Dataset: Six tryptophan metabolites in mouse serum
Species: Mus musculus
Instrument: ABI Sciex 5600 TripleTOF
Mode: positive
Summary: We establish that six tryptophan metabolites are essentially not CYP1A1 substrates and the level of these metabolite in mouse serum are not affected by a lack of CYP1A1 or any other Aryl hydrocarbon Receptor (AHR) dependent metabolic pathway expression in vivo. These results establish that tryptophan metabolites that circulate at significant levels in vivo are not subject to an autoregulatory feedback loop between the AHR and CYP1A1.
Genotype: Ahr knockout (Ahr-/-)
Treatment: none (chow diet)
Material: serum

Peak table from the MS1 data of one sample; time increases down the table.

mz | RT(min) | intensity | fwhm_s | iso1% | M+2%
465.284 | 12.52 | 1.4e3 | 21 | 27 | -
522.286 | 12.52 | 1.3e3 | 16 | - | -
439.230 | 12.61 | 1.1e5 | 8 | - | -
417.248 | 12.61 | 4.2e4 | 8 | 25 | -
473.167 | 12.61 | 4.8e3 | 8 | - | -
397.219 | 12.61 | 3.9e3 | 8 | - | -
257.175 | 12.61 | 1.6e3 | 16 | - | -
463.306 | 12.61 | 1.5e3 | 16 | - | -
389.268 | 12.65 | 5.7e3 | 10 | - | -
229.143 | 12.65 | 3.2e3 | 8 | - | -
371.258 | 12.65 | 2.9e3 | 21 | 25 | -
343.263 | 12.69 | 2.3e4 | 8 | 24 | -
367.209 | 12.69 | 7.7e3 | 10 | 24 | -
455.315 | 12.69 | 6.2e3 | 10 | 34 | -
411.236 | 12.69 | 6.2e3 | 10 | - | -
441.335 | 12.69 | 2.1e3 | 10 | - | -
495.310 | 12.69 | 1.5e3 | 8 | - | -
423.324 | 12.69 | 1.3e3 | 8 | - | -
584.333 | 12.74 | 1.7e4 | 10 | 28 | -
370.295 | 12.74 | 1.6e4 | 10 | - | -
357.278 | 12.74 | 1.1e4 | 10 | 37 | -
606.316 | 12.74 | 6.2e3 | 10 | 30 | -
311.183 | 12.74 | 4.3e3 | 8 | - | -
524.278 | 12.74 | 2.7e3 | 10 | 17 | -
566.323 | 12.74 | 1.9e3 | 10 | - | -
560.334 | 12.78 | 1.2e4 | 10 | 32 | -
373.274 | 12.78 | 1.0e4 | 10 | 28 | -
437.193 | 12.78 | 7.0e3 | 13 | - | -
582.315 | 12.78 | 6.4e3 | 10 | 40 | -
487.303 | 12.78 | 2.8e3 | 10 | - | -
542.323 | 12.78 | 2.5e3 | 18 | - | -
375.288 | 12.78 | 2.4e3 | 10 | - | -
460.267 | 12.78 | 1.8e3 | 10 | - | -
241.179 | 12.78 | 1.6e3 | 8 | - | -
378.239 | 12.86 | 1.1e4 | 8 | 20 | -
241.141 | 12.86 | 1.5e3 | 10 | - | -
413.256 | 12.91 | 2.3e4 | 16 | - | -
339.214 | 12.91 | 1.3e4 | 10 | 20 | -
391.284 | 12.91 | 1.2e4 | 16 | - | -
299.221 | 12.91 | 7.0e3 | 8 | - | -
448.289 | 12.91 | 5.4e3 | 10 | - | -
317.232 | 12.91 | 4.6e3 | 16 | - | -
497.293 | 12.95 | 2.0e3 | 18 | - | -
267.157 | 12.95 | 1.5e3 | 13 | - | -
331.263 | 12.95 | 1.5e3 | 28 | 37 | -
497.288 | 12.99 | 2.3e3 | 23 | - | -
307.263 | 12.99 | 2.1e3 | 23 | 26 | -
372.310 | 13.04 | 1.5e4 | 8 | - | -
425.252 | 13.04 | 3.1e3 | 10 | - | -
526.291 | 13.04 | 1.6e3 | 28 | 37 | -
295.190 | 13.04 | 1.4e3 | 10 | - | -
465.245 | 13.04 | 1.3e3 | 10 | - | -
415.212 | 13.08 | 1.2e5 | 10 | 23 | 4
437.194 | 13.08 | 9.2e4 | 10 | 19 | 3
460.270 | 13.08 | 3.7e4 | 10 | 28 | -
432.239 | 13.08 | 1.4e4 | 13 | - | -
453.168 | 13.08 | 2.5e3 | 10 | - | -
441.335 | 13.12 | 1.1e4 | 21 | 44 | -
459.346 | 13.12 | 6.5e3 | 13 | 32 | -
399.329 | 13.12 | 3.4e3 | 8 | - | -
588.364 | 13.12 | 3.0e3 | 10 | - | -
195.101 | 13.12 | 2.7e3 | 21 | - | -
423.327 | 13.12 | 2.1e3 | 10 | - | -
427.269 | 13.17 | 7.6e4 | 10 | - | -
471.311 | 13.21 | 2.5e3 | 13 | - | -
492.306 | 13.25 | 4.3e3 | 16 | - | -
357.278 | 13.30 | 8.9e4 | 16 | - | -
353.229 | 13.30 | 1.2e4 | 16 | - | -
313.237 | 13.30 | 6.9e3 | 10 | - | -
439.267 | 13.30 | 3.5e3 | 16 | - | -
423.325 | 13.30 | 3.4e3 | 13 | - | -
337.104 | 13.30 | 3.0e3 | 8 | - | -
257.174 | 13.34 | 2.4e4 | 8 | - | -
496.337 | 13.34 | 1.4e3 | 26 | 41 | -
381.259 | 13.38 | 1.9e4 | 10 | - | -
785.591 | 13.38 | 9.0e3 | 13 | 50 | 21
373.273 | 13.38 | 6.3e3 | 8 | - | -
490.245 | 13.38 | 3.6e3 | 16 | 27 | -
358.282 | 13.43 | 2.3e4 | 16 | 12 | -
481.276 | 13.43 | 2.1e4 | 13 | - | -
388.291 | 13.43 | 2.6e3 | 16 | - | -
542.323 | 13.47 | 4.0e5 | 8 | 32 | -
468.307 | 13.47 | 8.0e4 | 8 | - | -
564.304 | 13.47 | 4.0e4 | 8 | 31 | -
500.276 | 13.47 | 3.1e4 | 10 | 27 | -
490.289 | 13.47 | 8.7e3 | 8 | 27 | -
476.277 | 13.47 | 5.5e3 | 13 | - | -
480.306 | 13.51 | 1.3e3 | 21 | - | -
518.323 | 13.56 | 9.8e4 | 13 | 34 | -
540.303 | 13.56 | 1.4e4 | 10 | 32 | -
383.274 | 13.56 | 5.4e3 | 16 | - | -
834.596 | 13.56 | 5.3e3 | 39 | - | -
506.321 | 13.56 | 4.1e3 | 8 | - | -
530.320 | 13.56 | 2.6e3 | 23 | - | -
385.337 | 13.56 | 2.3e3 | 26 | - | -
281.174 | 13.56 | 2.2e3 | 8 | - | -
775.594 | 13.56 | 1.7e3 | 34 | - | -
547.366 | 13.56 | 1.4e3 | 16 | - | -
665.439 | 13.56 | 1.4e3 | 10 | - | -
835.661 | 13.56 | 1.4e3 | 41 | - | -
512.334 | 13.60 | 4.2e4 | 8 | - | -
812.613 | 13.60 | 2.9e4 | 39 | 58 | -
810.595 | 13.60 | 6.8e3 | 36 | - | -
796.617 | 13.60 | 2.0e3 | 21 | - | -
415.319 | 13.60 | 1.4e3 | 10 | - | -
502.839 | 13.60 | 1.3e3 | 10 | - | -
494.322 | 13.64 | 3.0e5 | 8 | 37 | 6
516.305 | 13.64 | 4.5e4 | 8 | 23 | -
987.638 | 13.64 | 1.3e4 | 8 | - | -
788.614 | 13.69 | 3.9e4 | 39 | 55 | -
385.273 | 13.69 | 3.8e3 | 23 | - | -
398.338 | 13.69 | 2.5e3 | 36 | - | -
538.422 | 13.69 | 2.3e3 | 13 | - | -
476.311 | 13.69 | 1.7e3 | 21 | - | -
815.691 | 13.69 | 1.5e3 | 21 | - | -
836.603 | 13.69 | 1.4e3 | 34 | - | -
641.924 | 13.69 | 1.4e3 | 10 | - | -
799.666 | 13.73 | 2.9e3 | 23 | - | -
457.333 | 13.73 | 2.3e3 | 13 | - | -
337.273 | 13.73 | 1.8e3 | 16 | - | -
500.275 | 13.73 | 1.8e3 | 18 | - | -
524.369 | 13.73 | 1.6e3 | 67 | - | -
752.557 | 13.73 | 1.5e3 | 8 | - | -
797.618 | 13.73 | 1.5e3 | 34 | - | -
431.315 | 13.77 | 7.3e3 | 8 | - | -
568.338 | 13.81 | 1.8e6 | 10 | 36 | 6
526.292 | 13.81 | 1.5e5 | 10 | 34 | 6
590.320 | 13.81 | 1.0e5 | 10 | 40 | -
639.349 | 13.81 | 7.5e3 | 8 | - | -
548.272 | 13.81 | 7.2e3 | 16 | - | -
502.292 | 13.86 | 8.2e4 | 13 | 29 | -
482.323 | 13.86 | 7.7e4 | 8 | - | -
566.320 | 13.86 | 3.8e4 | 13 | 35 | -
573.303 | 13.86 | 4.5e3 | 18 | - | -
572.799 | 13.86 | 3.0e3 | 18 | - | -
505.309 | 13.86 | 2.5e3 | 26 | - | -
520.338 | 13.90 | 2.4e6 | 8 | 43 | 5
544.339 | 13.90 | 5.8e5 | 8 | 32 | 6
478.293 | 13.90 | 3.5e4 | 10 | 25 | -
502.328 | 13.90 | 3.8e3 | 21 | - | -
289.631 | 13.90 | 3.3e3 | 18 | - | -
678.467 | 13.90 | 3.0e3 | 21 | - | -
623.438 | 13.90 | 3.0e3 | 13 | - | -
542.321 | 13.94 | 9.9e4 | 10 | 27 | -
548.300 | 13.94 | 2.3e4 | 16 | 41 | -
526.958 | 13.94 | 9.1e3 | 10 | - | -
288.633 | 13.94 | 8.1e3 | 10 | 45 | -
588.373 | 13.94 | 6.9e3 | 18 | - | -
550.297 | 13.94 | 4.5e3 | 16 | - | -
279.646 | 13.94 | 2.6e3 | 21 | - | -
636.384 | 13.94 | 2.4e3 | 18 | - | -
651.407 | 13.94 | 1.8e3 | 18 | - | -
660.304 | 13.99 | 4.3e3 | 18 | - | -
772.618 | 13.99 | 2.1e3 | 26 | - | -
627.422 | 13.99 | 1.7e3 | 10 | - | -
775.604 | 13.99 | 1.5e3 | 31 | - | -
629.396 | 13.99 | 1.5e3 | 18 | - | -
787.666 | 14.03 | 4.5e3 | 23 | - | -
585.370 | 14.03 | 3.9e3 | 16 | - | -
457.332 | 14.03 | 3.5e3 | 16 | - | -
529.310 | 14.03 | 2.5e3 | 10 | - | -
604.904 | 14.03 | 2.4e3 | 10 | - | -
582.893 | 14.03 | 1.9e3 | 10 | - | -
679.461 | 14.03 | 1.4e3 | 18 | - | -
570.355 | 14.07 | 5.8e4 | 8 | 30 | 6
508.339 | 14.07 | 5.7e4 | 10 | 28 | 5
530.320 | 14.07 | 9.4e3 | 8 | 24 | -
563.356 | 14.07 | 1.8e3 | 13 | - | -
702.446 | 14.07 | 1.5e3 | 10 | - | -
435.303 | 14.07 | 1.4e3 | 16 | - | -
496.338 | 14.12 | 5.5e5 | 10 | - | -
497.342 | 14.12 | 3.3e5 | 10 | 14 | -
518.320 | 14.12 | 9.0e4 | 8 | - | -
454.291 | 14.12 | 7.7e3 | 10 | - | -
327.232 | 14.12 | 6.3e3 | 10 | - | -
267.646 | 14.12 | 2.4e3 | 23 | - | -
580.364 | 14.12 | 1.4e3 | 13 | - | -
814.623 | 14.16 | 7.6e3 | 28 | 35 | -
506.361 | 14.16 | 5.1e3 | 10 | 25 | -
480.343 | 14.16 | 3.9e3 | 13 | - | -
676.418 | 14.16 | 3.0e3 | 16 | - | -
786.593 | 14.16 | 3.0e3 | 10 | - | -
560.879 | 14.16 | 2.6e3 | 13 | 60 | -
677.953 | 14.16 | 2.4e3 | 13 | - | -
839.629 | 14.16 | 2.0e3 | 23 | - | -
541.846 | 14.16 | 1.8e3 | 13 | - | -
607.384 | 14.16 | 1.5e3 | 10 | - | -
277.134 | 14.16 | 1.5e3 | 16 | - | -
814.682 | 14.20 | 5.7e3 | 52 | - | -
801.617 | 14.20 | 4.9e3 | 26 | - | -
835.662 | 14.20 | 1.9e3 | 13 | - | -
836.662 | 14.20 | 1.8e3 | 10 | - | -
784.581 | 14.20 | 1.6e3 | 16 | - | -
541.342 | 14.20 | 1.5e3 | 10 | - | -
538.865 | 14.20 | 1.4e3 | 13 | 88 | -
546.353 | 14.25 | 5.9e5 | 10 | 41 | 6
568.336 | 14.25 | 1.0e5 | 10 | - | -
303.231 | 14.25 | 3.6e4 | 10 | - | -
504.307 | 14.25 | 6.4e3 | 8 | - | -
454.292 | 14.29 | 4.2e4 | 8 | 27 | -
476.274 | 14.29 | 3.4e3 | 10 | - | -
778.570 | 14.29 | 1.6e3 | 18 | - | -
496.338 | 14.33 | 2.4e6 | 8 | 29 | 5
991.670 | 14.33 | 1.7e6 | 8 | 52 | -
518.320 | 14.33 | 8.3e4 | 13 | 25 | -
525.299 | 14.33 | 9.7e3 | 18 | - | -
772.468 | 14.33 | 9.2e3 | 8 | - | -
478.328 | 14.33 | 7.8e3 | 8 | 26 | -
524.300 | 14.38 | 1.6e4 | 10 | - | -
562.833 | 14.38 | 1.1e4 | 8 | - | -
502.805 | 14.38 | 8.8e3 | 8 | - | -
276.632 | 14.38 | 4.7e3 | 13 | - | -
515.815 | 14.38 | 2.0e3 | 8 | - | -
800.669 | 14.42 | 3.4e3 | 16 | - | -
676.435 | 14.42 | 3.3e3 | 10 | - | -
398.215 | 14.42 | 2.4e3 | 16 | - | -
354.193 | 14.42 | 2.2e3 | 18 | - | -
534.354 | 14.42 | 1.9e3 | 18 | - | -
385.835 | 14.42 | 1.6e3 | 18 | - | -
257.248 | 14.42 | 1.4e3 | 21 | - | -
927.609 | 14.42 | 1.4e3 | 13 | - | -
812.614 | 14.46 | 4.0e4 | 13 | - | -
810.596 | 14.46 | 1.1e4 | 23 | 56 | -
834.595 | 14.46 | 7.4e3 | 26 | 72 | -
790.619 | 14.46 | 6.7e3 | 47 | - | -
395.219 | 14.46 | 6.1e3 | 21 | - | -
762.598 | 14.46 | 5.3e3 | 39 | 60 | -
774.598 | 14.46 | 4.7e3 | 28 | 26 | -
397.215 | 14.46 | 3.3e3 | 18 | - | -
835.663 | 14.46 | 2.9e3 | 8 | - | -
570.359 | 14.46 | 1.8e3 | 13 | - | -
802.621 | 14.46 | 1.4e3 | 16 | - | -
546.353 | 14.51 | 3.2e4 | 16 | 29 | -
608.462 | 14.51 | 3.2e3 | 28 | 45 | -
544.337 | 14.59 | 9.8e4 | 10 | 28 | -
480.308 | 14.59 | 4.1e4 | 13 | 22 | 3
550.315 | 14.59 | 1.6e4 | 16 | - | -
551.313 | 14.59 | 1.1e4 | 8 | - | -
280.655 | 14.59 | 3.4e3 | 13 | - | -
502.289 | 14.59 | 1.5e3 | 16 | - | -
522.354 | 14.63 | 1.4e6 | 10 | - | -
523.358 | 14.63 | 8.8e5 | 8 | 10 | 1
289.641 | 14.63 | 8.9e3 | 13 | 53 | -
590.520 | 14.63 | 8.0e3 | 13 | - | -
447.310 | 14.63 | 5.6e3 | 8 | - | -
290.639 | 14.63 | 3.9e3 | 10 | - | -
591.579 | 14.63 | 3.8e3 | 8 | - | -
529.997 | 14.63 | 3.3e3 | 8 | - | -
288.640 | 14.63 | 2.1e3 | 10 | - | -
632.411 | 14.63 | 1.4e3 | 16 | - | -
572.370 | 14.68 | 1.3e4 | 10 | 13 | -
438.299 | 14.68 | 7.5e3 | 8 | - | -
480.345 | 14.68 | 6.3e3 | 16 | - | -
683.442 | 14.68 | 4.0e3 | 16 | - | -
521.343 | 14.68 | 2.0e3 | 18 | - | -
341.175 | 14.68 | 1.8e3 | 16 | - | -
684.955 | 14.68 | 1.7e3 | 21 | - | -
534.346 | 14.68 | 1.7e3 | 16 | - | -
630.445 | 14.68 | 1.6e3 | 21 | - | -
545.874 | 14.68 | 1.5e3 | 26 | - | -
493.387 | 14.68 | 1.5e3 | 13 | - | -
566.423 | 14.68 | 1.4e3 | 10 | - | -
482.360 | 14.72 | 5.3e4 | 10 | - | -
504.343 | 14.72 | 7.4e3 | 13 | 23 | -
506.359 | 14.72 | 1.8e3 | 28 | - | -
533.343 | 14.72 | 1.8e3 | 21 | - | -
621.399 | 14.72 | 1.8e3 | 18 | - | -
619.419 | 14.72 | 1.6e3 | 13 | - | -
329.271 | 14.72 | 1.5e3 | 26 | - | -
663.448 | 14.72 | 1.4e3 | 18 | - | -
675.541 | 14.76 | 2.5e3 | 26 | 43 | -
510.356 | 14.81 | 2.8e4 | 16 | 23 | 7
333.279 | 14.85 | 2.3e3 | 13 | 27 | -
548.370 | 14.94 | 1.3e5 | 10 | 27 | -
570.352 | 14.94 | 1.5e4 | 10 | 28 | -
464.312 | 14.94 | 2.6e3 | 16 | - | -
510.355 | 14.98 | 1.5e5 | 8 | 25 | 4
468.308 | 14.98 | 4.7e3 | 16 | 26 | -
599.389 | 14.98 | 2.0e3 | 23 | - | -
532.337 | 15.02 | 2.4e4 | 8 | 27 | -
508.376 | 15.02 | 1.9e4 | 8 | 26 | -
590.381 | 15.02 | 8.8e3 | 8 | 32 | -
594.376 | 15.02 | 2.6e3 | 10 | 40 | -
283.641 | 15.02 | 1.9e3 | 16 | - | -
284.294 | 15.02 | 1.4e3 | 18 | - | -
274.655 | 15.02 | 1.4e3 | 13 | - | -
423.252 | 15.11 | 1.8e3 | 28 | 30 | 42
824.611 | 15.24 | 1.6e3 | 34 | - | -
788.616 | 15.28 | 9.0e4 | 28 | 53 | 13
283.263 | 15.28 | 7.4e4 | 18 | 25 | 3
812.615 | 15.28 | 6.9e4 | 47 | 40 | 14
536.371 | 15.28 | 2.3e4 | 10 | 34 | -
787.667 | 15.28 | 6.8e3 | 28 | - | -
558.352 | 15.28 | 5.6e3 | 10 | 26 | -
666.432 | 15.28 | 4.8e3 | 8 | - | -
774.599 | 15.28 | 4.1e3 | 31 | 68 | 29
752.556 | 15.28 | 2.0e3 | 44 | 49 | -
771.608 | 15.28 | 2.0e3 | 47 | - | -
785.583 | 15.28 | 1.9e3 | 18 | - | -
860.608 | 15.28 | 1.5e3 | 26 | 70 | -
618.428 | 15.28 | 1.5e3 | 23 | 59 | -
790.563 | 15.28 | 1.4e3 | 26 | 64 | -
850.583 | 15.28 | 1.3e3 | 26 | - | -
813.679 | 15.33 | 3.0e4 | 16 | 55 | 13
265.253 | 15.33 | 2.7e4 | 18 | 20 | 2
810.597 | 15.33 | 2.4e4 | 21 | 49 | -
834.597 | 15.33 | 1.5e4 | 21 | 52 | 23
380.210 | 15.33 | 1.0e4 | 18 | 28 | 43
762.599 | 15.33 | 7.4e3 | 39 | 49 | 19
838.630 | 15.33 | 5.5e3 | 28 | 44 | 27
799.667 | 15.33 | 5.2e3 | 26 | 38 | 17
835.662 | 15.33 | 4.4e3 | 28 | 63 | 17
339.183 | 15.33 | 3.4e3 | 21 | 24 | 46
247.242 | 15.33 | 3.3e3 | 16 | 21 | -
719.568 | 15.33 | 3.3e3 | 26 | 42 | -
660.308 | 15.33 | 3.0e3 | 70 | - | -
786.599 | 15.33 | 2.9e3 | 36 | 57 | -
674.433 | 15.33 | 2.6e3 | 16 | 62 | -
383.208 | 15.33 | 2.3e3 | 13 | - | -
797.623 | 15.33 | 2.2e3 | 16 | 54 | -
772.615 | 15.33 | 1.9e3 | 47 | - | -
796.579 | 15.33 | 1.7e3 | 28 | - | -
818.600 | 15.33 | 1.7e3 | 26 | 52 | -
758.569 | 15.33 | 1.6e3 | 21 | - | -
808.583 | 15.33 | 1.5e3 | 10 | - | -
821.647 | 15.33 | 1.5e3 | 31 | - | -
809.651 | 15.33 | 1.5e3 | 18 | - | -
531.262 | 15.33 | 1.4e3 | 13 | - | -
324.290 | 15.33 | 1.4e3 | 16 | - | -
547.509 | 15.33 | 1.4e3 | 10 | - | -
800.615 | 15.37 | 8.2e3 | 36 | 58 | 23
822.597 | 15.37 | 3.5e3 | 21 | 23 | -
784.581 | 15.37 | 2.3e3 | 26 | - | -
509.278 | 15.37 | 1.8e3 | 41 | - | -
321.239 | 15.37 | 1.4e3 | 13 | - | -
728.560 | 15.37 | 1.4e3 | 16 | - | -
825.613 | 15.37 | 1.3e3 | 41 | - | -
524.371 | 15.45 | 3.1e5 | 8 | 28 | 5
482.323 | 15.45 | 8.4e3 | 16 | 28 | -
546.353 | 15.50 | 4.4e4 | 8 | 29 | -
311.162 | 15.50 | 1.7e3 | 8 | - | -
290.650 | 15.50 | 1.7e3 | 8 | - | -
677.451 | 15.54 | 2.6e3 | 16 | - | -
730.573 | 15.54 | 1.5e3 | 21 | - | -
398.341 | 15.58 | 4.3e3 | 70 | 27 | 20
385.293 | 15.71 | 2.2e3 | 13 | - | -
532.353 | 15.71 | 1.8e3 | 23 | 38 | -
429.318 | 15.76 | 2.2e3 | 10 | - | -
550.386 | 15.80 | 4.2e3 | 8 | - | -
482.324 | 15.84 | 4.6e4 | 10 | 20 | -
627.470 | 15.84 | 6.4e3 | 10 | - | -
311.162 | 15.84 | 3.6e3 | 21 | - | -
812.514 | 15.84 | 1.3e3 | 21 | - | -
524.371 | 15.89 | 1.7e6 | 10 | 29 | 6
546.353 | 15.89 | 1.0e5 | 10 | 30 | 5
552.331 | 15.89 | 1.8e4 | 10 | 54 | -
814.514 | 15.89 | 9.7e3 | 10 | 102 | -
290.650 | 15.89 | 7.5e3 | 10 | 35 | -
522.708 | 15.89 | 7.2e3 | 10 | - | -
531.013 | 15.89 | 7.2e3 | 8 | - | -
543.343 | 15.89 | 6.0e3 | 10 | 29 | -
291.647 | 15.89 | 5.2e3 | 10 | - | -
506.360 | 15.89 | 4.7e3 | 13 | 43 | -
532.029 | 15.89 | 4.2e3 | 13 | - | -
311.165 | 15.89 | 4.1e3 | 18 | - | -
312.162 | 15.89 | 3.0e3 | 10 | - | -
551.332 | 15.89 | 1.8e3 | 10 | - | -
592.660 | 15.93 | 8.4e3 | 13 | - | -
281.663 | 15.93 | 5.8e3 | 13 | - | -
546.279 | 15.93 | 1.7e3 | 18 | - | -
870.554 | 15.93 | 1.6e3 | 26 | - | -
289.151 | 15.93 | 1.5e3 | 8 | 54 | -
616.013 | 15.93 | 1.4e3 | 10 | - | -
764.610 | 15.97 | 2.5e3 | 13 | - | -
691.564 | 15.97 | 1.9e3 | 31 | - | -
759.582 | 15.97 | 1.8e3 | 21 | - | -
532.355 | 16.06 | 1.8e3 | 44 | - | -
303.233 | 16.15 | 1.1e4 | 8 | - | -
550.386 | 16.19 | 8.3e4 | 10 | 27 | 4
572.369 | 16.19 | 8.9e3 | 10 | 28 | -
508.339 | 16.19 | 2.2e3 | 10 | - | -
303.657 | 16.19 | 1.7e3 | 10 | - | -
711.540 | 16.19 | 1.7e3 | 26 | - | -
689.558 | 16.23 | 9.0e3 | 36 | 40 | -
336.278 | 16.23 | 4.1e3 | 39 | 47 | -
279.233 | 16.36 | 1.6e4 | 8 | 22 | -
552.402 | 16.40 | 5.1e3 | 8 | 30 | -
466.329 | 16.40 | 3.5e3 | 8 | 28 | -
818.552 | 16.40 | 1.7e3 | 16 | 50 | -
510.392 | 16.53 | 1.0e4 | 10 | 27 | -
468.345 | 16.53 | 2.7e3 | 10 | - | -
309.279 | 16.53 | 1.7e3 | 18 | 24 | -
650.438 | 16.62 | 1.2e4 | 10 | 36 | 8
538.386 | 16.62 | 5.1e3 | 18 | 33 | -
672.421 | 16.62 | 2.9e3 | 10 | - | -
355.285 | 16.66 | 1.1e4 | 10 | 24 | -
377.266 | 16.66 | 5.2e3 | 10 | - | -
263.237 | 16.66 | 3.2e3 | 10 | - | -
337.275 | 16.66 | 3.0e3 | 8 | - | -
800.615 | 16.79 | 6.8e3 | 192 | - | -
